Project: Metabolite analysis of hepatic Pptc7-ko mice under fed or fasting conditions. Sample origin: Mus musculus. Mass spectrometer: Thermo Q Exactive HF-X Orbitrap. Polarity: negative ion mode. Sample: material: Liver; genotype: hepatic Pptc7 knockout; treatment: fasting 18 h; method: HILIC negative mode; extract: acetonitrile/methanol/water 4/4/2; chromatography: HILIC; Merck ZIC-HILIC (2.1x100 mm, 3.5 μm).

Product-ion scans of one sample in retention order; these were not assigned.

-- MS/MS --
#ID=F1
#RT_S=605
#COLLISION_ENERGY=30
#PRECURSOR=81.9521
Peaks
peak 81.903 / 1
peak 81.952 / 100
peak 81.961 / 13
peak 82.000 / 1
peak 82.029 / 1

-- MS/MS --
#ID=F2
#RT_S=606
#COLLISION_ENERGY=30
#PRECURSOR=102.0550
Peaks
peak 59.013 / 3
peak 102.055 / 100

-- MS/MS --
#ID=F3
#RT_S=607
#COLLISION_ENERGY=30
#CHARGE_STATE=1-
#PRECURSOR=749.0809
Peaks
peak 124.006 / 41
peak 249.022 / 100

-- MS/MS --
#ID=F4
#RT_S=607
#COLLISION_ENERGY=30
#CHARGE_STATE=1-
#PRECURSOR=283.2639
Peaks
peak 124.006 / 1
peak 283.264 / 100

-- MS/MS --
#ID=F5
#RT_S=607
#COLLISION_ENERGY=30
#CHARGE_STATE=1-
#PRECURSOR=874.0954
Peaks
peak 124.006 / 37
peak 249.022 / 100

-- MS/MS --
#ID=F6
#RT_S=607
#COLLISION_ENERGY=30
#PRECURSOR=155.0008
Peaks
peak 59.013 / 100

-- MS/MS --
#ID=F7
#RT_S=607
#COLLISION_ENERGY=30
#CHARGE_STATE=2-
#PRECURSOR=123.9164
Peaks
peak 79.956 / 100
peak 106.980 / 4
peak 123.917 / 4

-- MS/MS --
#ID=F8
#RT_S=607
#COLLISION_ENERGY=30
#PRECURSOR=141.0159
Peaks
peak 59.013 / 100
peak 141.020 / 6

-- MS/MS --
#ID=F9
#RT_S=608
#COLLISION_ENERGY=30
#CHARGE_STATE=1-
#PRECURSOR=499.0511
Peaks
peak 124.006 / 100
peak 249.022 / 13

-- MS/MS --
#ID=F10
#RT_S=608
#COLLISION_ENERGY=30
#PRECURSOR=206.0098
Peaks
peak 119.975 / 5
peak 124.006 / 100

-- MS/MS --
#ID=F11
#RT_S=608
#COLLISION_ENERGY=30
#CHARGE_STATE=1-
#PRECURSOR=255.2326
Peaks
peak 254.966 / 1
peak 255.233 / 100

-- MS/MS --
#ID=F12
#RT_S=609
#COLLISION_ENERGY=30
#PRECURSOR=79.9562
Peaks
peak 79.910 / 1
peak 79.956 / 100
peak 80.001 / 1
peak 80.004 / 1

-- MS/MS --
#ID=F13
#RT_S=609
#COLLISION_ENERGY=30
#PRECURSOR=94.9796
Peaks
peak 76.969 / 100
peak 79.956 / 7
peak 94.980 / 67

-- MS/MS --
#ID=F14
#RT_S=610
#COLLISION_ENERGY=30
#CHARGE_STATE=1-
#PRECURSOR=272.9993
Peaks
peak 116.927 / 100
peak 124.006 / 49
peak 126.002 / 42
peak 126.010 / 6
peak 254.872 / 6

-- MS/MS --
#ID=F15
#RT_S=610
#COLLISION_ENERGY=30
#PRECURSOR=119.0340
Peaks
peak 59.013 / 100
peak 64.064 / 25
peak 79.956 / 74
peak 92.943 / 23

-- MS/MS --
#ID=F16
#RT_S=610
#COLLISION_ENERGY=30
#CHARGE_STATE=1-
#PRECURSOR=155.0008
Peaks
peak 59.013 / 100

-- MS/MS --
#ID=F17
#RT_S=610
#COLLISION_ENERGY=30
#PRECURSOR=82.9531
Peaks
peak 66.958 / 4
peak 82.953 / 100

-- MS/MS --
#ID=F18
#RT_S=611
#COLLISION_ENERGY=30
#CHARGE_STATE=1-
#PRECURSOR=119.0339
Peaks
peak 79.956 / 100
peak 79.963 / 52
peak 81.952 / 41
peak 101.013 / 45

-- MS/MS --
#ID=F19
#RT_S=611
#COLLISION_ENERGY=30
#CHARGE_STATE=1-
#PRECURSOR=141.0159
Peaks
peak 59.013 / 100

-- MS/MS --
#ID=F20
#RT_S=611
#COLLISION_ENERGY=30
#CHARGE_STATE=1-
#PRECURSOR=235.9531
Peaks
peak 61.987 / 100

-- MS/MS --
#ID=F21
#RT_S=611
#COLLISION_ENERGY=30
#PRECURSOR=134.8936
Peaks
peak 75.008 / 3
peak 99.925 / 1
peak 134.894 / 100

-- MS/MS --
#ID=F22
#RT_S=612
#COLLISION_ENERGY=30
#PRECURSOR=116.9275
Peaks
peak 99.925 / 10
peak 116.928 / 100

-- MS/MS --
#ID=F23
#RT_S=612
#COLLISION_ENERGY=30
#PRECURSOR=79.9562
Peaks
peak 79.910 / 1
peak 79.956 / 100
peak 80.001 / 1
peak 80.004 / 1

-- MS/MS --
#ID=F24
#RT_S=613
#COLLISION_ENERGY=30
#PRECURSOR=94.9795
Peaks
peak 76.969 / 100
peak 94.980 / 36

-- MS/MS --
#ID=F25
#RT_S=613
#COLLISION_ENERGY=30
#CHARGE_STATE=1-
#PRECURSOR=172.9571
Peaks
peak 154.946 / 100
peak 172.957 / 13

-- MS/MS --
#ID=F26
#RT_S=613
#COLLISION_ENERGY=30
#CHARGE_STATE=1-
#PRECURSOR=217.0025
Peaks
peak 59.013 / 100
peak 174.992 / 46
peak 217.003 / 37

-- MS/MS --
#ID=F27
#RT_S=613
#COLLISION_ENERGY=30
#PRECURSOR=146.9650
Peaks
peak 61.987 / 100

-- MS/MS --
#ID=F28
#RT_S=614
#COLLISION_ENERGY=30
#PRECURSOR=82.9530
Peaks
peak 66.958 / 4
peak 82.953 / 100

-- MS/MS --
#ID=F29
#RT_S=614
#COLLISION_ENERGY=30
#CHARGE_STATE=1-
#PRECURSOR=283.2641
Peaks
peak 201.025 / 1
peak 283.264 / 100

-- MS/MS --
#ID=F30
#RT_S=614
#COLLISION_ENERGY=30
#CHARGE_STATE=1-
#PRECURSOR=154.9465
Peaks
peak 59.013 / 100
peak 154.946 / 24

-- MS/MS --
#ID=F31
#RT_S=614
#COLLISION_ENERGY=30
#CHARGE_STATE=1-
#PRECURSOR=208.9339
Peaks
peak 61.987 / 35
peak 121.028 / 6
peak 124.006 / 100
peak 172.957 / 6

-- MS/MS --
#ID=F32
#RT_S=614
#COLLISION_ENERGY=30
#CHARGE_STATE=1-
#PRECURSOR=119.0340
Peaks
peak 59.914 / 49
peak 69.891 / 53
peak 79.956 / 65
peak 94.029 / 100

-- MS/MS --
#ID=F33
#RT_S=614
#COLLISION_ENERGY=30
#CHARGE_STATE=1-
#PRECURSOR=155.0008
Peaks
peak 59.013 / 100

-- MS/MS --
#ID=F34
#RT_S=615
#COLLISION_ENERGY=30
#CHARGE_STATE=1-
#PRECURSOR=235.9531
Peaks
peak 61.987 / 100

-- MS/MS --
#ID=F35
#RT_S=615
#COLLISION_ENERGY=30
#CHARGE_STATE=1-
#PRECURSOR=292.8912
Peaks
peak 232.924 / 23
peak 274.881 / 100
peak 292.891 / 25

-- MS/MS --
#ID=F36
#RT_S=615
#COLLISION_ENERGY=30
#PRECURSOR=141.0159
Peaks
peak 59.013 / 100

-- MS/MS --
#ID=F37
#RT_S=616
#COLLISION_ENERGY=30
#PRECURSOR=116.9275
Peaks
peak 99.925 / 10
peak 116.928 / 100

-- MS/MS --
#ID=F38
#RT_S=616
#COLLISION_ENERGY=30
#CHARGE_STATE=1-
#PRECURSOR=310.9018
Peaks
peak 274.881 / 100
peak 292.891 / 59

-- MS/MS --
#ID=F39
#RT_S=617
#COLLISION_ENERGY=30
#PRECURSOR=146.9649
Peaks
peak 61.987 / 100

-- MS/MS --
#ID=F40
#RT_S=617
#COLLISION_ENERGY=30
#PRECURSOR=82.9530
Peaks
peak 66.958 / 3
peak 82.953 / 100

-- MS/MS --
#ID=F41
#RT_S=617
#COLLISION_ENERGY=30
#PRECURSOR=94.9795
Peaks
peak 76.969 / 100
peak 94.980 / 35

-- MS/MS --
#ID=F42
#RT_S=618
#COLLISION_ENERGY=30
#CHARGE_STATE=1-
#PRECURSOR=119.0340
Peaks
peak 51.404 / 39
peak 53.603 / 43
peak 56.358 / 40
peak 59.288 / 42
peak 59.628 / 39
peak 62.652 / 36
peak 74.691 / 38
peak 79.956 / 59
peak 93.034 / 46
peak 94.029 / 100
peak 94.165 / 41
peak 112.465 / 46

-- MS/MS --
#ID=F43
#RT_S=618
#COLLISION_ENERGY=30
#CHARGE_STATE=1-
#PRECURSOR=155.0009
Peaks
peak 59.013 / 100

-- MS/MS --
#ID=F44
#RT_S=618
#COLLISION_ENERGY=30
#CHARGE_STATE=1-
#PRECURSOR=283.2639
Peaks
peak 201.025 / 1
peak 283.264 / 100

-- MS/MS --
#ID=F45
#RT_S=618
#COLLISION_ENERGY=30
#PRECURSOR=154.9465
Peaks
peak 59.013 / 100
peak 154.946 / 23

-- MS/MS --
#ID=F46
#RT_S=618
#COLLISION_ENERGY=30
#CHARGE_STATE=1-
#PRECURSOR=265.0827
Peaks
peak 124.006 / 100
peak 136.039 / 10
peak 137.043 / 11
peak 178.106 / 4
peak 222.096 / 15

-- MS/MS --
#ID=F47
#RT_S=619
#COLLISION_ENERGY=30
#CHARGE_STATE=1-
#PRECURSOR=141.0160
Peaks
peak 59.013 / 100

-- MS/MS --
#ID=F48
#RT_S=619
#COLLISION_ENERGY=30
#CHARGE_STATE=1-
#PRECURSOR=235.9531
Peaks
peak 61.987 / 100

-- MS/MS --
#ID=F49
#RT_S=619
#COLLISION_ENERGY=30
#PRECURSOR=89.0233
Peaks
peak 71.013 / 2
peak 72.008 / 1
peak 85.883 / 1
peak 87.008 / 2
peak 89.023 / 100

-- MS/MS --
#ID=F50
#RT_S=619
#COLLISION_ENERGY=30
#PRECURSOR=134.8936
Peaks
peak 75.008 / 3
peak 80.964 / 1
peak 99.925 / 1
peak 134.894 / 100

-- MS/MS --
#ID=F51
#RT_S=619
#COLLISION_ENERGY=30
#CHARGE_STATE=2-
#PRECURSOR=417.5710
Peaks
peak 78.958 / 100
peak 96.969 / 6
peak 134.046 / 42
peak 158.925 / 6
peak 211.001 / 7
peak 272.957 / 7
peak 315.023 / 8
peak 339.078 / 5
peak 346.055 / 7
peak 357.089 / 6
peak 408.011 / 7
peak 409.120 / 7
peak 427.130 / 7
peak 489.086 / 8

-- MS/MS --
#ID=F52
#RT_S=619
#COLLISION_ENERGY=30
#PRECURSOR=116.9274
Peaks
peak 74.024 / 1
peak 99.925 / 10
peak 116.928 / 100

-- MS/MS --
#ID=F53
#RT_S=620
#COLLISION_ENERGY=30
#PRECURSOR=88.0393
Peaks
peak 87.985 / 2
peak 88.039 / 100
peak 88.092 / 1

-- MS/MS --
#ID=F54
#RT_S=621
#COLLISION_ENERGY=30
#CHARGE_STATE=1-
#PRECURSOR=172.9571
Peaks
peak 154.946 / 100
peak 172.957 / 14

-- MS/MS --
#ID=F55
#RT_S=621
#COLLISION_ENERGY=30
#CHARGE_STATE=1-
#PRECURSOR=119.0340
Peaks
peak 59.530 / 61
peak 77.038 / 62
peak 79.956 / 100
peak 83.358 / 61
peak 89.507 / 64
peak 94.029 / 98
peak 107.602 / 62

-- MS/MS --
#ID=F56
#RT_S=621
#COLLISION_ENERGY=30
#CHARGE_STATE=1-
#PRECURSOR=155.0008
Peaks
peak 59.013 / 100

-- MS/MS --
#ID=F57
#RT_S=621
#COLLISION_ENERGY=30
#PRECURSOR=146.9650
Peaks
peak 61.987 / 100

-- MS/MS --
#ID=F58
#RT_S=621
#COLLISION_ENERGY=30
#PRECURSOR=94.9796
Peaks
peak 76.969 / 100
peak 94.980 / 34

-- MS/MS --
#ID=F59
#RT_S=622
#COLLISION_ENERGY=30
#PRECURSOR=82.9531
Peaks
peak 66.958 / 4
peak 82.953 / 100

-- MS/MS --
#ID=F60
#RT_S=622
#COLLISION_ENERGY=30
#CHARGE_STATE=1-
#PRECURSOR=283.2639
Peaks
peak 282.956 / 1
peak 283.264 / 100

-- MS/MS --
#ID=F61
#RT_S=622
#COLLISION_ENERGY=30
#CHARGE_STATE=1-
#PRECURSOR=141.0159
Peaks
peak 59.013 / 100

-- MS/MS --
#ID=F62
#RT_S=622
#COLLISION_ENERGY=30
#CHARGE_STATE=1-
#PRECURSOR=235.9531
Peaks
peak 61.987 / 100

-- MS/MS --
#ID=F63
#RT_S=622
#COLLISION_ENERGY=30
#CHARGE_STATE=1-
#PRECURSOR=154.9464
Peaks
peak 59.013 / 100
peak 154.946 / 26

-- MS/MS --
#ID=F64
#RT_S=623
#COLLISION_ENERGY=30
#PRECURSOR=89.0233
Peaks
peak 67.925 / 1
peak 71.013 / 2
peak 72.008 / 2
peak 85.883 / 1
peak 87.008 / 2
peak 89.023 / 100

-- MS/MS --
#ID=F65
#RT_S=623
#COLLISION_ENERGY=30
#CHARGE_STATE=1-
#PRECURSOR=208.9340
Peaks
peak 61.987 / 34
peak 121.028 / 6
peak 124.006 / 100
peak 172.957 / 5

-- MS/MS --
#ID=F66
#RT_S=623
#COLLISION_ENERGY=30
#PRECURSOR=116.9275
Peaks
peak 99.925 / 10
peak 116.927 / 100

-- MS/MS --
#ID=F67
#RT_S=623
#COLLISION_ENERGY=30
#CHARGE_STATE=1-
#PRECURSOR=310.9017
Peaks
peak 274.881 / 100
peak 292.891 / 58

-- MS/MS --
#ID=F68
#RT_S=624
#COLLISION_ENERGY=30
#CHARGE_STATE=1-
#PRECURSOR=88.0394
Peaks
peak 71.013 / 1
peak 88.039 / 100

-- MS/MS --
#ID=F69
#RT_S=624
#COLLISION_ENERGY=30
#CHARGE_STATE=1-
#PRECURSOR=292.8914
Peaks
peak 232.924 / 19
peak 274.881 / 100
peak 292.891 / 25

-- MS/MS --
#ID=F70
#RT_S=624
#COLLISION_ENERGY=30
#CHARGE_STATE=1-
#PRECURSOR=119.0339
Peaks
peak 53.006 / 45
peak 61.987 / 73
peak 65.067 / 45
peak 73.888 / 44
peak 78.007 / 46
peak 79.956 / 50
peak 94.029 / 100
peak 95.932 / 45
peak 116.006 / 49

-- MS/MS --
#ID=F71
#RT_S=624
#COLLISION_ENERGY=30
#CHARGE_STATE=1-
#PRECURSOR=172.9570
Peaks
peak 154.946 / 100
peak 172.957 / 13

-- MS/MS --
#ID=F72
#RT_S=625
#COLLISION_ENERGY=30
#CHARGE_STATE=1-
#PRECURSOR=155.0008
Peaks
peak 59.013 / 100

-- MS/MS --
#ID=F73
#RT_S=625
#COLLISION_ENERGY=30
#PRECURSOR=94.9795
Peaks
peak 76.969 / 100
peak 94.980 / 33

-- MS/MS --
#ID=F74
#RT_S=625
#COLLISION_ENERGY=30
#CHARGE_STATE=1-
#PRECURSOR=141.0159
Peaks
peak 59.013 / 100
peak 141.020 / 3

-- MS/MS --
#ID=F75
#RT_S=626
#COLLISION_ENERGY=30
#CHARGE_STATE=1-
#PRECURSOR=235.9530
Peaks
peak 61.987 / 100

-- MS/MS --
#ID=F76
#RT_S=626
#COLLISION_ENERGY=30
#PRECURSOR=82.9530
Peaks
peak 66.958 / 3
peak 82.953 / 100

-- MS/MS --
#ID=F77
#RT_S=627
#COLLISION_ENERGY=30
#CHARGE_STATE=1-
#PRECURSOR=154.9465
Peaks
peak 59.013 / 100
peak 154.946 / 26

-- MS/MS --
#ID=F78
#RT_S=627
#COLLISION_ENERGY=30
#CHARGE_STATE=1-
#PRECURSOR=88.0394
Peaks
peak 87.986 / 1
peak 88.039 / 100
peak 88.092 / 1
peak 88.094 / 1

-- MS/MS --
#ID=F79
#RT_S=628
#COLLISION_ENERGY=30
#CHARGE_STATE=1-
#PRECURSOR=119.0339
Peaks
peak 79.956 / 100
peak 91.091 / 87
peak 94.029 / 95
peak 100.881 / 84

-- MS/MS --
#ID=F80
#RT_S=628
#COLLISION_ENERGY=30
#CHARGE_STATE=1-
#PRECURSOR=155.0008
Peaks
peak 59.013 / 100

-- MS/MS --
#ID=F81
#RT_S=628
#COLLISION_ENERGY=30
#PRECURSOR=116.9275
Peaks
peak 73.029 / 2
peak 99.925 / 10
peak 116.928 / 100

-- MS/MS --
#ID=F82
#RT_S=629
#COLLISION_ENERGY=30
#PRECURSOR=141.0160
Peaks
peak 59.013 / 100

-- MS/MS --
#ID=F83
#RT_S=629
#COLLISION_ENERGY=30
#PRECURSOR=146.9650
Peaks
peak 61.987 / 100

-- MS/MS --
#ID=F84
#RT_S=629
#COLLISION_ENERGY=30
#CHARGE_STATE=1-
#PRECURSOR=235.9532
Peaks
peak 61.987 / 100

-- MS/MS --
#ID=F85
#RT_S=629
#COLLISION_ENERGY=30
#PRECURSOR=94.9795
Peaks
peak 76.969 / 100
peak 94.980 / 34

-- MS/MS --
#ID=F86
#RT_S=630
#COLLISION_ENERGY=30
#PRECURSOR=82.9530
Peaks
peak 66.958 / 4
peak 82.953 / 100

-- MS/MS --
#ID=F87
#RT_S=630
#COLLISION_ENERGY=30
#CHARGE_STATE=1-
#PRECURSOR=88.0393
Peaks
peak 63.043 / 1
peak 83.004 / 1
peak 88.039 / 100

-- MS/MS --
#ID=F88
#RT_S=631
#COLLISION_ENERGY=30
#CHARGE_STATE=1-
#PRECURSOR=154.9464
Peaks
peak 59.013 / 100
peak 154.946 / 24

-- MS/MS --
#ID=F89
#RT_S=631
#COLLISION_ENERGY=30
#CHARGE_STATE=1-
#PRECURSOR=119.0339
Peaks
peak 65.170 / 66
peak 70.822 / 68
peak 73.562 / 69
peak 81.391 / 71
peak 83.310 / 72
peak 92.134 / 71
peak 94.029 / 100
peak 106.967 / 78

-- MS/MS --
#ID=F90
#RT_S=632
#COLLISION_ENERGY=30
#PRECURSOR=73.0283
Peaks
peak 72.992 / 3
peak 73.028 / 100

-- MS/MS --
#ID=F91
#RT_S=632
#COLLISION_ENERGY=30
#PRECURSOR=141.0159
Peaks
peak 59.013 / 100
